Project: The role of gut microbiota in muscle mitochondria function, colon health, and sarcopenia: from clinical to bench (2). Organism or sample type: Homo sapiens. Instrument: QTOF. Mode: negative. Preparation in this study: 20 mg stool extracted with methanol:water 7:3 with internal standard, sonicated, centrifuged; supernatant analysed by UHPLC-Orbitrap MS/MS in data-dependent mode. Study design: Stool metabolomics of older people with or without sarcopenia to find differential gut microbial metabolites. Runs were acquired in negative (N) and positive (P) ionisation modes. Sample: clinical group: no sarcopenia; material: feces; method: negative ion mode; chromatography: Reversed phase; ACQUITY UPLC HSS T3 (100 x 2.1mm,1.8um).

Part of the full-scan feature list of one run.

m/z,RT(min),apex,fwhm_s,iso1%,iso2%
959.433,6.78,3.2e2,4,-,-
933.535,6.79,7.1e2,4,65,-
555.205,6.79,5.9e2,9,-,-
549.000,6.79,5.3e2,2,-,-
724.320,6.79,4.4e2,5,79,-
526.300,6.79,3.3e2,3,-,-
569.150,6.80,6.1e2,8,-,-
935.547,6.80,4.9e2,5,-,-
463.305,6.80,4.3e2,3,-,-
527.183,6.81,5.7e2,8,-,-
485.115,6.81,4.5e2,6,-,-
137.892,6.81,3.4e2,5,-,-
210.999,6.81,3.3e2,8,-,-
537.326,6.81,3.3e2,6,-,-
210.950,6.81,2.9e2,4,-,-
469.907,6.81,5.0e2,4,-,-
919.344,6.81,4.0e2,2,-,-
979.421,6.81,4.0e2,9,87,-
449.112,6.82,1.0e3,5,25,33
367.157,6.82,4.6e2,2,-,-
59.015,6.82,2.7e2,5,-,-
405.122,6.83,6.7e2,4,-,-
960.442,6.83,3.6e2,5,-,-
555.333,6.83,3.3e2,5,-,-
155.865,6.83,3.2e2,3,-,-
725.328,6.84,4.8e2,7,54,-
224.062,6.84,4.1e2,17,-,-
172.884,6.85,5.0e2,17,-,-
329.232,6.85,4.0e2,2,-,-
569.208,6.86,1.8e3,12,-,-
571.167,6.86,7.7e2,9,-,-
183.139,6.86,3.1e2,3,-,-
893.397,6.86,2.9e2,2,-,-
961.956,6.86,2.6e2,2,-,-
145.865,6.86,5.8e2,11,-,-
520.326,6.87,1.3e3,3,38,-
718.856,6.87,1.1e3,6,61,-
992.573,6.87,1.1e3,3,65,-
216.880,6.87,8.8e2,12,-,-
726.338,6.87,6.4e2,7,76,-
955.480,6.87,4.4e2,5,-,-
707.365,6.88,1.2e3,6,83,-
115.921,6.88,5.5e2,12,-,-
955.970,6.88,5.3e2,14,-,-
570.210,6.88,4.4e2,12,-,-
962.461,6.88,4.0e2,4,142,-
954.478,6.88,4.0e2,5,-,-
708.867,6.88,3.6e2,4,-,-
552.125,6.89,1.2e3,4,29,99
443.256,6.89,1.0e3,3,-,-
556.120,6.89,4.7e2,4,-,-
483.294,6.89,3.6e2,6,-,-
965.970,6.89,3.5e2,4,-,-
719.858,6.89,3.3e2,3,-,-
427.261,6.90,1.8e3,3,34,32
907.378,6.90,1.7e3,4,52,46
451.305,6.90,8.7e2,4,-,-
783.575,6.90,5.9e2,2,-,-
573.190,6.90,4.1e2,9,-,-
385.205,6.90,3.8e2,3,-,-
558.219,6.90,3.7e2,12,-,-
437.290,6.90,3.1e2,3,-,-
718.355,6.90,1.2e3,7,-,-
311.186,6.90,9.5e2,3,-,-
708.367,6.90,5.9e2,6,-,-
954.980,6.90,4.5e2,4,-,-
361.187,6.90,3.3e2,4,-,-
374.181,6.90,3.0e2,2,-,-
433.117,6.91,1.5e3,3,25,-
981.438,6.91,5.4e2,10,77,-
480.270,6.91,4.8e2,2,-,-
921.538,6.91,4.2e2,3,-,-
951.547,6.91,4.1e2,2,-,-
906.367,6.91,3.5e2,2,-,-
482.232,6.91,3.2e2,7,-,-
400.223,6.91,2.9e2,5,-,-
634.889,6.91,2.5e2,6,-,-
572.183,6.92,8.6e2,14,-,-
187.133,6.92,5.1e2,2,-,-
635.178,6.92,4.0e2,12,-,-
479.299,6.93,8.1e2,5,-,-
498.280,6.94,5.6e2,3,-,-
316.134,6.94,2.6e2,6,-,-
509.193,6.95,8.1e2,14,-,-
557.350,6.95,4.5e2,10,-,-
364.938,6.95,2.7e2,10,-,-
377.232,6.96,4.5e2,2,-,-
935.551,6.96,3.2e2,3,-,-
553.319,6.97,1.3e3,8,28,-
501.297,6.97,1.1e3,4,30,36
551.331,6.97,4.7e2,3,-,-
592.187,6.97,4.2e2,3,-,-
491.300,6.97,4.2e2,20,-,-
469.314,6.97,3.6e2,2,-,-
590.183,6.97,3.2e2,2,-,-
591.189,6.98,6.3e2,13,-,-
495.225,6.98,3.9e2,12,-,-
768.861,6.98,2.5e2,3,-,-
485.219,6.99,4.4e2,8,-,-
143.108,7.00,1.1e3,3,-,-
